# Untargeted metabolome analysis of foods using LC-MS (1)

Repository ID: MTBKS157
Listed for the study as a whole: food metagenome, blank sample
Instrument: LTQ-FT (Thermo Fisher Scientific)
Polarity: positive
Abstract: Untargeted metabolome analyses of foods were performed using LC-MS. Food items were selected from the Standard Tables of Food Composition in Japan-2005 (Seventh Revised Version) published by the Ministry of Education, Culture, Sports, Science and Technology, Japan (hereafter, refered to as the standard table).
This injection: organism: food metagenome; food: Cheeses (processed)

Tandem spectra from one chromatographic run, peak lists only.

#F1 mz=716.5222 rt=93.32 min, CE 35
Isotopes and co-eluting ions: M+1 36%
dominant, > 50 %: 575.5565

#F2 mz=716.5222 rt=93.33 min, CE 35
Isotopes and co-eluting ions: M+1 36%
dominant, > 50 %: 576.5814
major, 20–50 %: 577.6119
minor, 5–20 %: 575.6152

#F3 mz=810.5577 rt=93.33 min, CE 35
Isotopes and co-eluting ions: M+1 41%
dominant, > 50 %: 793.3681
major, 20–50 %: 794.4382
minor, 5–20 %: 335.1956, 291.2239
trace, ≤ 5 %: 749.3414

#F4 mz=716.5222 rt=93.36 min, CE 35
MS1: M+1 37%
dominant, > 50 %: 576.6674
major, 20–50 %: 577.6553, 575.9883

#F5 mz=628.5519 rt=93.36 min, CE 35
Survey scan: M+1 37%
dominant, > 50 %: 523.4838, 383.3251, 355.3972
minor, 5–20 %: 327.2795
trace, ≤ 5 %: 611.3881

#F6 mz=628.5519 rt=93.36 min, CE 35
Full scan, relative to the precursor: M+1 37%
dominant, > 50 %: 524.5839, 523.4499, 383.3740, 355.3296
major, 20–50 %: 384.3785, 356.3064
minor, 5–20 %: 612.2496, 411.2330, 327.3665
trace, ≤ 5 %: 328.3712

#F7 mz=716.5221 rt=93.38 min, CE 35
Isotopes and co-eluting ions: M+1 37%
dominant, > 50 %: 576.5947
major, 20–50 %: 577.5460, 575.9328

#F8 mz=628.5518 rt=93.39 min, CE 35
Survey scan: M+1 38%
dominant, > 50 %: 523.5248, 383.3625, 355.3084
minor, 5–20 %: 611.1157, 327.2940
trace, ≤ 5 %: 411.3720

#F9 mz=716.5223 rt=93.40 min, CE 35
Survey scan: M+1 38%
dominant, > 50 %: 575.5170
major, 20–50 %: 576.5482

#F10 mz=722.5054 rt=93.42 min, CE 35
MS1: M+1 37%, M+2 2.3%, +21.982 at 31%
dominant, > 50 %: 705.3749
minor, 5–20 %: 661.3112, 364.3472, 291.2978
trace, ≤ 5 %: 617.3987, 579.0228, 353.3178, 335.1012

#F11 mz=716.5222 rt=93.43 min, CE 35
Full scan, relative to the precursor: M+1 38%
dominant, > 50 %: 575.5146
minor, 5–20 %: 576.5186

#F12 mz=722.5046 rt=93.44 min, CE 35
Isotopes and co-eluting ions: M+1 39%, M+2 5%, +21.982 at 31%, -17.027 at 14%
dominant, > 50 %: 705.3146
minor, 5–20 %: 364.3517
trace, ≤ 5 %: 661.4379, 617.3423, 579.2391, 335.1626, 291.1896

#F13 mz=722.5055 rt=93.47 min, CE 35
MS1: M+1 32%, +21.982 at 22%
dominant, > 50 %: 705.3839
minor, 5–20 %: 704.6937, 364.4212, 335.1838
trace, ≤ 5 %: 661.3099, 579.5745, 485.3355, 469.3486, 353.0200, 291.1588

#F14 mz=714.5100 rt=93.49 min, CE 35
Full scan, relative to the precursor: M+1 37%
dominant, > 50 %: 573.5923

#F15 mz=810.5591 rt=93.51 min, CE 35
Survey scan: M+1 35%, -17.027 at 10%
dominant, > 50 %: 793.4185
minor, 5–20 %: 749.3238, 291.2168
trace, ≤ 5 %: 308.9630

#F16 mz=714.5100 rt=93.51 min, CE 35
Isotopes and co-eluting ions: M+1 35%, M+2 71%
dominant, > 50 %: 573.5630

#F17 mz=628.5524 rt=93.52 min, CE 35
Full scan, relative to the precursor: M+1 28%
dominant, > 50 %: 524.5024, 356.4283, 355.2925
major, 20–50 %: 523.3885, 384.4102, 383.2935
minor, 5–20 %: 327.3336
trace, ≤ 5 %: 412.4572, 328.3784

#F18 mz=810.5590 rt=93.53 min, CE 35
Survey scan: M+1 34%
dominant, > 50 %: 793.3022
trace, ≤ 5 %: 335.1789, 291.3289

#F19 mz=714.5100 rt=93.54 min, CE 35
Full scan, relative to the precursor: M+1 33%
dominant, > 50 %: 573.4880

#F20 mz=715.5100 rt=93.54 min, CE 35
dominant, > 50 %: 574.6089, 573.5336

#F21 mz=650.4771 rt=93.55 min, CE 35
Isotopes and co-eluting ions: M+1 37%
dominant, > 50 %: 509.4991, 184.0146
major, 20–50 %: 633.6309
minor, 5–20 %: 631.8057, 619.5662, 614.9783, 508.5958, 440.4586, 245.2508
trace, ≤ 5 %: 450.4124

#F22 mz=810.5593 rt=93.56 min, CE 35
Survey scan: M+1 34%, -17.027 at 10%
dominant, > 50 %: 793.2914
trace, ≤ 5 %: 705.2538, 485.2813, 265.1569

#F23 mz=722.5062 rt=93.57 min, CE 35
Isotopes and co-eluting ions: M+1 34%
dominant, > 50 %: 705.2833
major, 20–50 %: 706.3729
minor, 5–20 %: 661.4118, 291.2311
trace, ≤ 5 %: 364.3665, 335.1209

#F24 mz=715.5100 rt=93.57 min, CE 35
dominant, > 50 %: 574.5478, 573.4832

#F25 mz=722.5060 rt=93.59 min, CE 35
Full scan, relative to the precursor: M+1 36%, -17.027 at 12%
dominant, > 50 %: 705.3242
major, 20–50 %: 706.3185
trace, ≤ 5 %: 661.3164, 579.2968, 364.4093, 335.2609, 291.2011

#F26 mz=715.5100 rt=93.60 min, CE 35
dominant, > 50 %: 574.5869, 573.5341

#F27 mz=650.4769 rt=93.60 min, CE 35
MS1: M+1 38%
dominant, > 50 %: 509.6041, 183.9841
trace, ≤ 5 %: 632.7930, 524.5724

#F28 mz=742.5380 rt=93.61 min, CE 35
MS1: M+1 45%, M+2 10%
dominant, > 50 %: 601.5117

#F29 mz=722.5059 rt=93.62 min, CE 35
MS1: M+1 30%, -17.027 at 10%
dominant, > 50 %: 705.3108
major, 20–50 %: 706.3282
minor, 5–20 %: 364.3405, 291.2229
trace, ≤ 5 %: 661.4001, 617.4654, 579.2977, 308.9822

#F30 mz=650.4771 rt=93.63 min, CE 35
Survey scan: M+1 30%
dominant, > 50 %: 509.5792, 184.0148
minor, 5–20 %: 632.3880, 468.3510, 440.3498
trace, ≤ 5 %: 465.4695
